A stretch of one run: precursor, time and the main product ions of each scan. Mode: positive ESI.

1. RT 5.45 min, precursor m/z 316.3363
105.0673 <586>, 111.1167 <413>, 127.9517 <391>, 128.0643 <425>, 133.0922 <448>, 149.0846 <391>, 151.0911 <459>, 151.1107 <437>, 153.1234 <597>, 155.0999 <517>, 165.0214 <276>, 181.0651 <517>, 183.0172 <471>, 183.1383 <632>, 203.1024 <241>, 224.0602 <459>, 245.2298 <413>, 253.0829 <505>, 257.9565 <448>, 266.1456 <287>, 268.2667 <551>, 269.2618 <540>, 281.2566 <999>, 282.2821 <391>, 284.1577 <184>, 297.2477 <391>, 301.2896 <391>, 314.3145 <471>

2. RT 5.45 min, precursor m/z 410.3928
97.0973 <641>, 99.0802 <492>, 104.0376 <999>, 115.9513 <820>, 135.0809 <611>, 135.1203 <686>, 155.0454 <224>, 164.1508 <760>, 209.1568 <551>, 210.1336 <835>, 240.0929 <507>, 243.0965 <522>, 250.1440 <492>, 251.9413 <641>, 273.0731 <462>, 285.0945 <790>, 288.1875 <283>, 350.3318 <522>, 365.7097 <596>, 370.0459 <268>, 371.2214 <686>, 377.3168 <775>, 391.2359 <462>, 393.3289 <447>, 394.0792 <298>, 401.1866 <954>, 408.2530 <417>, 408.3152 <626>

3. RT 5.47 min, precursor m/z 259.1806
104.0700 <913>, 117.9224 <586>, 134.0396 <86>, 154.0951 <672>, 165.0800 <861>, 175.1450 <827>, 180.1075 <999>, 183.0331 <551>, 187.0532 <758>, 221.1472 <672>, 223.0513 <758>, 230.0454 <207>, 237.0158 <551>, 257.1054 <758>, 257.2376 <792>

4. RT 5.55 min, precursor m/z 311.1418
80.0985 <419>, 127.1112 <401>, 135.0440 <384>, 142.9381 <624>, 144.9296 <999>, 146.8985 <410>, 147.1183 <446>, 149.0576 <776>, 161.0903 <446>, 162.0642 <170>, 168.9898 <312>, 201.0604 <241>, 213.9358 <339>, 224.0217 <401>, 241.0901 <500>, 248.0397 <330>, 257.0688 <134>, 268.2603 <375>, 287.0200 <285>, 289.0194 <152>, 293.2095 <464>, 295.2578 <428>, 296.2880 <223>, 296.3222 <357>, 309.2208 <161>

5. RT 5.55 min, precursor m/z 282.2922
111.1147 <836>, 120.9961 <632>, 133.1037 <958>, 191.1834 <856>, 193.1559 <632>, 221.1150 <550>, 223.2003 <795>, 239.1750 <979>, 242.0428 <673>, 243.8699 <938>, 246.0034 <387>, 252.2657 <754>, 259.3105 <469>, 264.2369 <448>, 264.2632 <897>, 265.2408 <999>

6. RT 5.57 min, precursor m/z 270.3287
117.9313 <500>, 158.1836 <644>, 211.1968 <741>, 224.1290 <999>, 230.0912 <500>, 253.2162 <693>, 255.1930 <483>, 267.0330 <596>, 268.1497 <258>, 268.2963 <532>

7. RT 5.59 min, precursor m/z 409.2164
120.0240 <430>, 133.8442 <368>, 147.1206 <438>, 167.0784 <351>, 192.8851 <394>, 202.1480 <342>, 212.9851 <386>, 219.0249 <430>, 221.0826 <526>, 222.1314 <280>, 245.1398 <298>, 255.0977 <447>, 273.2610 <280>, 275.0107 <456>, 279.0951 <491>, 281.2103 <315>, 311.8794 <377>, 313.2446 <359>, 316.3908 <342>, 345.3106 <421>, 349.8073 <333>, 351.2194 <351>, 366.0985 <421>, 372.2203 <377>, 386.1828 <430>, 399.6898 <307>, 404.1144 <368>, 407.2301 <999>

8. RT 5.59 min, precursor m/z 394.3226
107.0823 <622>, 110.0663 <754>, 111.0686 <829>, 121.0969 <867>, 136.0776 <811>, 136.9286 <754>, 180.1720 <660>, 198.1941 <999>, 207.1415 <622>, 219.1015 <641>, 225.1104 <924>, 229.1384 <773>, 251.2094 <698>, 303.2415 <735>, 307.1911 <867>, 311.1207 <754>, 321.1542 <791>, 326.0100 <716>, 333.1999 <716>, 341.3428 <829>, 355.1165 <886>, 356.1373 <886>, 356.1711 <678>, 356.2012 <942>, 362.7325 <904>, 374.6932 <999>, 376.2473 <791>, 377.3444 <754>

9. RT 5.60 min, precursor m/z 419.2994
133.0740 <367>, 136.0799 <375>, 148.9658 <344>, 185.1533 <273>, 187.1190 <351>, 187.8602 <546>, 203.1027 <375>, 204.1051 <421>, 209.1715 <273>, 234.9223 <461>, 291.1245 <297>, 311.1208 <281>, 326.2040 <226>, 327.1113 <312>, 331.6723 <351>, 334.8913 <367>, 357.1145 <273>, 373.1248 <351>, 378.2921 <336>, 385.2408 <367>, 386.4292 <406>, 388.1446 <242>, 396.1606 <414>, 398.1913 <297>, 417.1684 <258>, 417.2618 <297>, 417.3351 <999>, 417.3654 <507>

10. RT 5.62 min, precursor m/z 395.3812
103.9058 <545>, 109.0975 <727>, 110.0641 <560>, 123.0538 <696>, 130.9998 <651>, 136.0821 <500>, 139.1052 <605>, 156.0855 <378>, 181.1536 <515>, 183.1385 <711>, 197.2013 <605>, 198.1860 <500>, 219.9772 <984>, 256.0934 <621>, 267.1142 <590>, 278.1382 <545>, 295.2270 <545>, 303.2031 <832>, 305.1051 <560>, 313.1105 <469>, 337.1163 <802>, 359.2234 <651>, 364.1360 <848>, 380.3112 <530>, 390.3353 <515>, 393.2198 <999>, 393.2661 <545>, 393.3221 <590>

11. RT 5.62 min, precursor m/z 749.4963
117.0684 <559>, 133.0854 <612>, 202.9919 <693>, 203.1422 <612>, 223.0903 <559>, 227.1422 <653>, 227.2022 <653>, 273.1786 <626>, 277.1732 <573>, 315.2270 <599>, 367.2415 <626>, 379.1943 <706>, 381.1850 <759>, 400.2746 <573>, 485.3398 <586>, 535.3278 <559>, 573.5649 <866>, 576.3279 <706>, 587.7596 <586>, 624.1597 <626>, 630.3652 <626>, 647.6961 <706>, 689.2927 <586>, 690.7722 <906>, 730.6500 <559>, 745.4512 <759>, 747.4336 <999>, 747.7921 <559>

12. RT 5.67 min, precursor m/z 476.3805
108.0915 <832>, 109.0994 <666>, 111.0747 <749>, 118.9188 <749>, 130.0856 <832>, 133.9822 <899>, 135.1156 <783>, 155.0379 <699>, 160.1242 <816>, 205.0697 <783>, 205.1290 <749>, 222.1251 <683>, 256.2142 <716>, 257.1740 <716>, 258.2922 <716>, 357.2681 <749>, 359.1702 <783>, 360.1818 <716>, 368.2105 <683>, 391.2043 <683>, 401.1467 <716>, 418.2007 <816>, 425.2589 <916>, 432.3396 <666>, 438.2972 <732>, 461.2771 <649>, 461.3183 <999>, 474.4577 <849>

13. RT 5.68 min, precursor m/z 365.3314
132.9867 <781>, 147.1350 <545>, 193.8508 <599>, 226.1386 <545>, 260.1733 <999>, 273.9949 <835>, 282.2121 <508>, 287.8703 <745>, 320.2964 <599>, 322.1334 <599>, 325.1335 <618>, 339.3856 <799>, 359.2309 <690>, 361.3426 <980>, 362.8990 <182>, 363.2131 <636>, 363.2441 <618>, 363.4073 <200>

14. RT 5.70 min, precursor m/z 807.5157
143.0788 <656>, 190.1227 <910>, 199.1709 <626>, 212.1493 <865>, 212.2363 <626>, 215.2068 <701>, 222.8764 <686>, 311.1591 <701>, 333.2106 <671>, 335.8970 <686>, 365.3122 <999>, 395.4792 <612>, 433.2293 <656>, 437.2608 <910>, 516.2441 <597>, 517.3208 <641>, 521.2023 <686>, 523.1674 <656>, 535.2859 <641>, 675.2730 <805>, 687.3817 <671>, 692.2637 <626>, 745.3770 <701>, 747.2473 <969>, 791.4417 <701>, 803.4909 <776>, 805.4017 <626>, 805.4857 <984>

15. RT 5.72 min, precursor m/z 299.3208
100.0751 <388>, 103.9321 <127>, 121.0990 <350>, 149.0312 <306>, 162.1478 <298>, 185.0285 <336>, 186.7733 <37>, 190.9660 <306>, 195.1135 <358>, 195.1441 <343>, 197.1873 <298>, 198.8171 <440>, 221.0824 <343>, 239.0062 <186>, 239.2273 <261>, 241.9375 <171>, 256.9252 <112>, 257.2475 <283>, 257.9822 <142>, 259.1214 <179>, 282.2766 <999>, 282.3057 <418>, 283.1858 <239>, 283.2829 <313>, 297.1964 <239>, 297.3028 <253>

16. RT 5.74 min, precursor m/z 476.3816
114.1050 <776>, 151.1082 <656>, 151.1474 <641>, 228.1990 <641>, 228.9904 <716>, 241.2184 <760>, 252.1277 <686>, 255.2626 <686>, 303.1716 <656>, 304.0420 <626>, 304.2642 <686>, 319.1823 <954>, 327.3223 <671>, 341.6843 <835>, 352.1295 <671>, 354.1640 <745>, 377.4521 <626>, 382.2578 <731>, 384.6779 <716>, 395.1149 <656>, 410.1652 <641>, 412.1547 <999>, 428.1818 <626>, 431.2346 <701>, 460.2433 <850>, 461.2386 <745>, 473.2538 <716>, 473.3314 <969>

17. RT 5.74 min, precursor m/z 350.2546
97.9700 <137>, 98.8980 <259>, 105.0693 <252>, 130.9997 <328>, 134.9953 <343>, 140.0332 <999>, 142.0522 <320>, 160.1327 <473>, 177.0863 <313>, 199.1707 <275>, 261.2174 <282>, 262.9830 <191>, 267.7486 <191>, 267.7812 <313>, 273.1750 <206>, 295.1994 <214>, 303.1439 <244>, 304.7955 <76>, 307.2499 <328>, 315.1242 <343>, 315.3575 <480>, 321.9650 <343>, 322.6548 <168>, 331.2155 <252>, 332.2259 <214>, 333.2080 <99>, 348.1783 <221>, 348.2526 <236>

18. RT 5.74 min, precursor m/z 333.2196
108.9914 <460>, 112.9926 <500>, 161.1230 <604>, 165.1288 <723>, 186.1780 <841>, 210.9652 <486>, 212.9790 <618>, 213.1533 <289>, 216.1975 <618>, 236.9977 <184>, 245.1145 <131>, 249.0498 <591>, 249.3042 <263>, 256.2811 <66>, 271.2149 <210>, 273.1520 <447>, 277.0901 <473>, 285.0205 <723>, 286.2784 <486>, 287.1647 <263>, 293.1724 <604>, 305.1257 <552>, 315.1889 <565>, 329.1792 <381>, 331.0957 <526>, 331.1790 <434>, 331.2116 <999>

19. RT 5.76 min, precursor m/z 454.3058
87.9684 <186>, 147.0818 <204>, 164.1235 <368>, 165.1237 <186>, 190.0183 <209>, 200.8284 <209>, 244.0842 <195>, 245.0864 <268>, 255.2314 <999>, 256.2336 <345>, 281.1564 <236>, 332.1468 <204>, 335.3644 <182>, 343.2827 <204>, 349.2003 <173>, 363.1680 <182>, 365.1923 <195>, 369.1391 <218>, 370.0803 <254>, 374.3271 <440>, 407.2283 <232>, 413.1654 <186>, 415.1743 <177>, 416.3389 <263>, 421.3200 <191>, 435.3399 <263>, 437.2355 <191>, 451.2704 <173>

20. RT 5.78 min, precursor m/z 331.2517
94.9988 <49>, 98.9852 <48>, 107.0307 <38>, 113.0954 <42>, 122.9964 <51>, 137.0379 <48>, 145.0974 <51>, 158.8024 <42>, 176.8138 <40>, 192.0981 <58>, 198.1131 <46>, 237.2089 <40>, 247.9989 <55>, 260.0064 <42>, 271.2031 <999>, 271.8775 <41>, 272.0416 <34>, 272.2063 <161>, 273.2129 <47>, 274.2552 <42>, 288.1641 <66>, 294.2874 <50>, 299.1484 <68>, 310.1804 <55>, 311.2433 <40>, 313.1774 <37>, 327.8629 <55>, 329.2134 <80>

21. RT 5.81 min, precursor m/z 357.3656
110.0515 <309>, 112.9409 <341>, 161.1306 <389>, 205.2094 <389>, 217.1232 <325>, 240.9849 <460>, 243.0934 <270>, 245.0335 <309>, 245.0615 <293>, 255.2301 <603>, 268.2602 <381>, 269.3369 <349>, 271.2379 <333>, 273.2277 <293>, 282.2771 <999>, 283.2821 <285>, 285.1449 <270>, 292.1403 <381>, 294.7107 <278>, 295.2143 <341>, 296.3015 <270>, 298.1989 <301>, 301.1341 <333>, 314.1782 <254>, 337.6571 <333>, 338.3428 <904>, 341.2100 <270>, 355.3485 <349>

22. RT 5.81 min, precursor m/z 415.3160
103.0372 <342>, 105.0958 <333>, 135.0809 <386>, 251.1711 <263>, 282.2654 <307>, 283.2805 <394>, 285.0440 <193>, 291.2056 <342>, 303.1821 <245>, 317.2688 <394>, 331.2370 <473>, 338.2571 <219>, 342.0818 <403>, 353.2807 <289>, 355.1685 <263>, 355.2603 <999>, 356.2682 <342>, 364.2079 <280>, 369.1315 <202>, 372.1276 <394>, 372.1660 <289>, 374.2883 <350>, 377.2820 <289>, 396.3620 <298>, 397.2104 <324>, 398.1787 <394>, 413.2598 <280>, 413.3218 <683>

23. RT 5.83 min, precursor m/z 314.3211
92.0579 <131>, 151.1425 <125>, 152.1620 <125>, 179.0275 <122>, 185.1205 <148>, 192.9207 <108>, 203.1732 <99>, 207.0810 <176>, 220.0065 <105>, 225.2175 <116>, 234.9738 <173>, 241.1517 <105>, 245.7442 <105>, 255.2357 <119>, 265.1498 <128>, 266.2852 <108>, 267.1432 <131>, 267.2831 <116>, 275.1620 <119>, 278.2839 <82>, 280.2261 <111>, 282.2840 <128>, 283.2827 <108>, 296.1199 <97>, 296.2940 <999>, 297.2843 <85>, 298.2882 <114>, 299.1722 <85>

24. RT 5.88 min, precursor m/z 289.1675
101.0531 <155>, 171.1335 <358>, 177.1685 <243>, 186.1129 <344>, 211.1504 <257>, 227.1481 <466>, 233.0917 <540>, 251.1018 <243>, 259.2143 <40>, 270.1541 <257>, 273.1785 <230>, 273.2081 <331>, 275.1754 <209>, 287.1514 <310>, 287.1965 <999>

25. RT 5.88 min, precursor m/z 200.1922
142.1281 <879>, 157.9683 <719>, 173.1257 <979>, 181.0491 <819>, 182.1486 <719>, 184.0984 <599>, 192.0621 <999>

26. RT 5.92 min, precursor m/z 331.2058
103.0516 <456>, 109.0955 <554>, 117.8925 <564>, 149.1334 <478>, 174.0016 <510>, 175.1138 <586>, 181.0895 <337>, 197.0897 <510>, 222.9508 <174>, 246.7503 <380>, 253.2132 <999>, 271.2055 <510>, 271.2481 <412>, 277.2430 <174>, 288.1205 <304>, 289.1467 <760>, 289.2600 <119>, 290.3204 <130>, 298.3060 <326>, 313.1812 <467>, 313.8472 <130>, 314.1787 <467>, 329.1654 <326>

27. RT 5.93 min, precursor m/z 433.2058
88.0769 <466>, 100.0773 <369>, 181.1216 <398>, 187.1463 <427>, 197.0869 <359>, 209.1226 <427>, 211.2201 <417>, 220.0895 <553>, 222.9776 <340>, 223.1441 <369>, 225.0477 <378>, 239.1814 <330>, 240.9853 <475>, 241.1398 <407>, 265.0271 <330>, 321.1336 <417>, 325.3169 <349>, 338.1844 <398>, 339.1696 <359>, 349.1332 <485>, 349.1956 <485>, 351.1284 <524>, 361.2294 <359>, 367.1379 <999>, 369.1438 <504>, 385.1823 <398>, 387.1509 <417>, 399.2484 <359>

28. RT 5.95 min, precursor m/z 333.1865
122.8839 <176>, 129.0709 <236>, 131.0864 <162>, 168.9512 <180>, 169.0650 <185>, 169.8629 <166>, 195.2055 <185>, 208.1911 <162>, 215.0581 <268>, 222.0483 <208>, 229.0901 <190>, 248.9936 <148>, 249.1413 <185>, 253.2092 <999>, 254.2148 <231>, 262.1257 <46>, 291.1924 <204>, 293.2064 <166>, 312.0727 <213>, 313.1816 <213>, 315.2413 <236>, 315.2661 <185>, 317.2126 <199>, 331.1859 <389>, 331.2266 <162>, 331.3316 <176>, 331.3570 <185>

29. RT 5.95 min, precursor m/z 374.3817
95.0823 <230>, 123.0826 <207>, 140.0387 <235>, 149.0629 <241>, 173.0814 <298>, 179.0811 <241>, 205.0871 <230>, 206.0659 <253>, 211.2316 <207>, 212.1118 <218>, 253.2130 <999>, 254.2182 <373>, 255.2408 <500>, 278.1782 <218>, 282.2807 <212>, 305.3136 <276>, 311.3138 <230>, 312.3365 <212>, 313.1671 <258>, 315.1848 <247>, 317.1806 <241>, 333.1599 <253>, 336.3228 <253>, 337.1056 <224>, 354.3250 <224>, 355.3078 <264>, 355.3340 <224>, 372.2164 <218>

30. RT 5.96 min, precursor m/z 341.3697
82.9955 <75>, 84.9211 <72>, 140.8452 <86>, 152.0591 <68>, 174.9874 <90>, 207.1385 <91>, 242.9541 <66>, 246.1503 <77>, 262.2545 <86>, 267.2444 <91>, 270.1086 <86>, 281.1701 <134>, 281.2569 <88>, 283.0888 <70>, 283.2630 <79>, 287.2325 <70>, 294.0179 <95>, 296.2909 <999>, 297.2986 <138>, 298.0343 <70>, 307.7982 <93>, 308.2977 <86>, 318.2448 <79>, 321.2339 <81>, 325.1121 <66>, 325.3382 <84>, 339.2171 <77>, 339.3271 <133>

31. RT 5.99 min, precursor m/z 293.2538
97.0641 <164>, 116.0693 <150>, 140.1037 <155>, 142.1187 <98>, 156.0781 <130>, 160.1328 <999>, 161.0979 <161>, 161.1351 <383>, 162.0896 <118>, 165.1290 <81>, 179.1396 <124>, 189.0486 <86>, 201.1672 <155>, 211.1650 <144>, 217.1527 <121>, 221.9741 <58>, 223.1261 <115>, 227.1393 <130>, 237.1358 <60>, 242.1172 <161>, 251.0925 <109>, 253.1339 <112>, 266.7827 <138>, 267.0558 <86>, 273.1984 <95>, 277.9623 <138>, 282.1487 <104>, 283.2563 <127>

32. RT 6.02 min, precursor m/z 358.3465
95.0899 <677>, 137.0262 <500>, 151.1449 <366>, 162.0210 <388>, 190.2158 <633>, 222.0480 <388>, 224.0989 <444>, 256.1091 <388>, 264.0264 <411>, 265.2470 <388>, 269.2455 <444>, 270.2554 <377>, 271.2443 <444>, 293.1547 <444>, 296.2911 <911>, 297.2355 <588>, 309.8612 <400>, 321.1871 <366>, 321.2371 <466>, 325.6896 <355>, 337.6972 <710>, 338.3485 <377>, 339.1616 <566>, 339.3522 <433>, 356.1479 <444>, 356.2944 <488>, 356.3741 <999>, 356.8168 <388>

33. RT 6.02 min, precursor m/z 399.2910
122.0600 <250>, 133.0875 <273>, 194.1444 <273>, 211.1994 <314>, 214.1539 <285>, 246.8467 <261>, 247.0531 <290>, 256.2624 <256>, 261.1530 <267>, 271.2050 <366>, 273.2210 <244>, 281.2426 <447>, 282.2424 <261>, 282.2838 <302>, 291.1580 <238>, 296.2948 <999>, 297.2901 <511>, 299.2755 <273>, 302.7559 <267>, 330.0029 <296>, 338.2660 <656>, 339.2561 <685>, 340.2942 <715>, 364.3141 <325>, 366.2692 <314>, 379.3218 <285>, 397.1864 <267>, 397.2166 <256>

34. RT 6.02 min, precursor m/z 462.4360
94.0737 <589>, 111.0139 <657>, 137.1310 <534>, 145.0158 <616>, 147.1035 <561>, 163.1273 <630>, 175.1056 <547>, 199.1173 <561>, 235.0317 <520>, 235.2026 <753>, 249.1848 <671>, 253.0734 <671>, 257.0622 <547>, 265.1465 <822>, 275.2083 <602>, 295.1925 <698>, 311.1798 <698>, 312.3043 <547>, 313.1348 <657>, 342.0448 <547>, 354.2800 <671>, 413.1977 <575>, 417.7043 <616>, 432.1897 <671>, 440.2450 <781>, 459.3172 <767>, 460.3217 <547>, 460.3585 <999>

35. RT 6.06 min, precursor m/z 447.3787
104.9999 <153>, 119.0490 <228>, 259.2109 <223>, 298.1266 <149>, 299.0241 <195>, 301.2549 <167>, 313.0960 <153>, 316.1813 <307>, 319.0933 <149>, 323.3127 <186>, 335.1456 <163>, 341.2466 <186>, 344.3010 <186>, 345.2655 <214>, 351.1255 <163>, 369.2307 <218>, 371.1951 <195>, 380.1711 <209>, 384.9510 <163>, 387.2582 <149>, 389.1718 <186>, 403.3618 <167>, 407.1719 <200>, 415.2471 <204>, 428.1734 <246>, 431.3171 <186>, 445.2643 <427>, 445.3117 <999>

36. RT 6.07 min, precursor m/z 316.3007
91.9720 <602>, 95.0840 <431>, 98.1079 <136>, 105.0835 <579>, 106.0835 <999>, 123.8740 <466>, 129.9176 <431>, 145.0157 <329>, 150.0605 <591>, 187.8135 <125>, 255.2244 <386>, 255.2466 <602>, 257.9852 <273>, 261.1401 <659>, 263.1540 <431>, 273.1256 <420>, 276.1797 <148>, 278.1378 <522>, 283.0851 <522>, 286.1538 <352>, 298.3019 <477>, 299.1584 <363>, 300.2850 <386>, 305.7273 <602>, 314.1816 <409>, 314.2345 <273>, 314.2662 <386>

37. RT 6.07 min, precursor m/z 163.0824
93.0535 <646>, 105.0407 <633>, 123.0139 <451>, 133.1013 <743>, 134.0950 <426>, 146.0892 <500>, 147.0889 <755>, 149.1185 <512>, 160.9158 <487>, 161.1016 <999>

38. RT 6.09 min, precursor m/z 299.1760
107.0903 <956>, 109.0973 <850>, 221.1917 <128>, 229.0324 <765>, 240.1328 <999>, 245.1393 <936>, 252.9467 <298>, 269.2779 <744>, 279.1709 <680>, 281.1896 <786>, 282.2719 <149>, 284.2649 <361>, 293.2773 <255>, 295.8698 <468>, 297.2269 <723>

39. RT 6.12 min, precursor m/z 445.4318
133.0842 <528>, 134.0858 <573>, 134.1158 <471>, 142.9406 <494>, 144.1041 <505>, 188.1573 <449>, 199.1763 <516>, 221.1414 <629>, 245.1861 <438>, 275.0861 <449>, 283.2636 <909>, 284.2654 <629>, 289.1037 <471>, 305.2125 <584>, 338.3370 <483>, 339.3596 <494>, 340.1666 <528>, 363.1641 <550>, 365.1579 <426>, 372.2733 <763>, 382.3643 <999>, 383.2752 <820>, 384.1628 <505>, 400.0074 <606>, 401.2658 <494>, 404.2097 <528>, 407.3206 <505>, 427.2927 <449>

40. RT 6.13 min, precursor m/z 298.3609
81.8679 <810>, 100.0412 <638>, 102.9140 <310>, 111.0306 <638>, 111.1166 <672>, 116.0712 <276>, 131.0087 <741>, 149.1817 <844>, 153.1283 <913>, 157.0665 <413>, 221.2195 <810>, 241.0002 <793>, 244.8838 <448>, 246.2342 <672>, 257.0590 <999>, 258.2505 <913>, 269.0004 <999>, 279.2408 <551>, 283.2759 <551>

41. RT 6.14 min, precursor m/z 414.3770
99.0425 <573>, 113.0635 <609>, 189.1660 <475>, 196.0875 <463>, 233.2380 <439>, 273.0992 <487>, 275.2521 <755>, 282.2853 <500>, 283.2726 <475>, 295.2600 <999>, 296.2591 <633>, 310.2922 <609>, 312.0686 <585>, 314.1886 <512>, 325.2120 <573>, 332.1610 <402>, 338.0519 <536>, 339.2531 <475>, 355.2147 <609>, 368.1607 <840>, 372.1500 <390>, 372.2886 <463>, 377.2006 <439>, 395.1898 <402>, 407.4811 <548>, 412.2573 <536>, 412.3395 <487>, 412.7486 <560>

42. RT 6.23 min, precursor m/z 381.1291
105.0733 <963>, 179.0328 <636>, 194.1111 <563>, 222.9741 <636>, 228.9662 <599>, 281.8040 <727>, 287.1241 <999>, 297.2476 <236>, 308.2832 <454>, 309.3183 <672>, 325.8045 <236>, 325.9590 <291>, 332.1937 <490>, 334.2063 <835>, 341.2148 <727>, 342.2251 <654>, 343.2162 <545>, 358.2052 <708>, 358.2919 <200>, 364.1773 <636>, 365.2681 <926>, 367.1991 <563>, 379.2481 <182>

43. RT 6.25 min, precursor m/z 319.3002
111.1146 <145>, 125.1310 <176>, 133.0831 <266>, 134.0882 <114>, 151.0958 <999>, 153.8508 <96>, 163.0740 <102>, 169.1879 <260>, 179.1075 <170>, 191.1695 <114>, 237.1539 <127>, 241.3033 <136>, 242.1387 <53>, 256.2397 <99>, 259.0252 <136>, 260.1635 <114>, 281.1698 <105>, 317.0987 <68>, 317.2076 <461>, 317.2511 <136>

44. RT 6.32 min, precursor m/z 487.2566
104.9877 <279>, 124.0824 <402>, 142.9334 <279>, 144.0779 <311>, 144.9247 <305>, 178.1101 <285>, 186.9908 <292>, 211.1416 <324>, 214.1423 <311>, 216.2414 <337>, 221.1286 <344>, 295.1721 <285>, 313.2652 <311>, 314.2805 <337>, 316.6735 <285>, 339.2570 <311>, 348.2118 <357>, 365.1461 <999>, 373.2302 <415>, 406.1656 <448>, 407.3447 <396>, 425.1844 <441>, 427.2981 <292>, 442.1884 <636>, 453.3586 <285>, 475.4944 <292>, 484.2571 <292>, 484.3117 <311>

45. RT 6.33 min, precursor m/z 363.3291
107.0718 <693>, 119.0794 <644>, 133.0851 <644>, 147.1035 <741>, 177.1102 <274>, 195.1198 <789>, 200.9215 <500>, 201.1077 <628>, 201.2291 <290>, 205.0412 <660>, 217.0410 <612>, 218.1566 <500>, 227.9827 <773>, 231.7755 <467>, 235.1355 <419>, 239.0363 <628>, 245.0117 <789>, 250.0779 <789>, 250.1912 <532>, 251.0954 <564>, 257.2378 <999>, 267.2409 <435>, 316.0435 <403>, 321.2372 <660>, 360.2460 <596>, 361.2412 <564>

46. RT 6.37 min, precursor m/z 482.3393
98.9889 <107>, 102.0676 <125>, 105.0632 <107>, 116.0732 <105>, 117.0379 <134>, 135.0784 <107>, 137.1308 <105>, 157.8479 <120>, 164.1224 <107>, 182.0569 <117>, 193.0724 <105>, 213.1093 <117>, 225.1669 <127>, 228.8966 <125>, 243.1519 <120>, 244.0836 <256>, 246.0871 <127>, 246.1589 <127>, 283.2633 <999>, 284.2641 <417>, 285.2720 <110>, 311.1582 <107>, 341.2681 <110>, 378.8716 <110>, 402.3549 <159>, 430.1393 <146>, 439.7517 <115>, 480.3239 <132>

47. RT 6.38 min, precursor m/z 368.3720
111.1123 <203>, 117.0659 <208>, 171.0107 <203>, 180.0191 <235>, 239.1374 <219>, 263.2408 <230>, 267.2241 <256>, 275.2012 <192>, 280.1757 <182>, 282.2782 <230>, 283.2588 <251>, 293.2496 <203>, 310.3120 <331>, 317.0342 <187>, 325.1573 <241>, 327.1972 <999>, 328.1864 <192>, 333.1443 <198>, 337.1665 <208>, 345.2057 <160>, 348.1591 <305>, 350.3385 <235>, 351.1585 <299>, 364.1730 <203>, 366.1400 <406>

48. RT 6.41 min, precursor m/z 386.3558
113.0689 <310>, 113.0847 <255>, 203.1646 <269>, 212.0998 <276>, 251.2088 <234>, 272.7639 <227>, 282.2780 <255>, 282.8506 <227>, 283.2667 <496>, 285.1738 <289>, 290.1129 <420>, 293.2046 <296>, 301.1477 <276>, 310.3080 <462>, 311.3026 <227>, 318.1945 <241>, 341.1840 <276>, 343.3257 <999>, 344.3785 <282>, 345.3357 <262>, 351.3119 <344>, 369.3013 <255>, 369.3301 <248>, 372.2732 <337>, 384.3443 <682>, 384.4202 <282>, 384.7285 <262>, 384.8221 <276>

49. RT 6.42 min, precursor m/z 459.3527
106.9997 <590>, 111.0412 <651>, 113.0657 <832>, 160.0335 <530>, 162.9291 <651>, 190.1143 <681>, 214.0054 <575>, 214.1336 <666>, 228.0878 <772>, 237.0283 <787>, 243.0903 <530>, 279.0148 <802>, 285.2355 <848>, 285.2591 <530>, 288.2077 <651>, 319.1645 <545>, 333.1594 <787>, 337.1415 <590>, 355.2659 <560>, 358.2204 <968>, 367.1153 <636>, 384.2915 <530>, 397.2698 <757>, 428.2930 <999>, 441.2353 <590>, 443.3615 <575>, 457.3263 <787>, 457.4170 <545>

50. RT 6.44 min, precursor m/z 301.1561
77.9489 <999>, 121.0134 <666>, 123.1110 <603>, 162.9036 <381>, 191.7999 <476>, 222.0952 <365>, 227.0578 <618>, 243.8198 <381>, 247.2407 <634>, 250.1185 <603>, 266.2590 <523>, 270.0589 <539>, 275.1816 <444>, 282.0645 <396>, 288.2480 <729>

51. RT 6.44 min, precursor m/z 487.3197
124.0778 <63>, 130.9904 <91>, 131.0861 <77>, 133.0875 <108>, 144.0777 <77>, 151.0934 <77>, 171.0630 <96>, 176.1420 <65>, 177.1102 <113>, 195.1183 <93>, 212.1519 <73>, 213.2228 <84>, 218.9566 <65>, 221.1561 <79>, 226.0274 <68>, 239.1464 <238>, 257.2484 <125>, 265.8305 <73>, 352.1889 <72>, 407.2640 <73>, 407.3357 <999>, 407.3965 <76>, 408.3349 <401>, 451.2826 <91>, 466.8090 <73>, 485.2865 <228>, 485.7935 <106>, 487.3197 <709>

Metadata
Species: Homo sapiens
Instrument: maXis
Run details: material: skin swab; clinical group: healthy; method: electrospray ionization (positive), C18 reverse phase, maXis Impact; extract: ethanol-water (1:1)
Title: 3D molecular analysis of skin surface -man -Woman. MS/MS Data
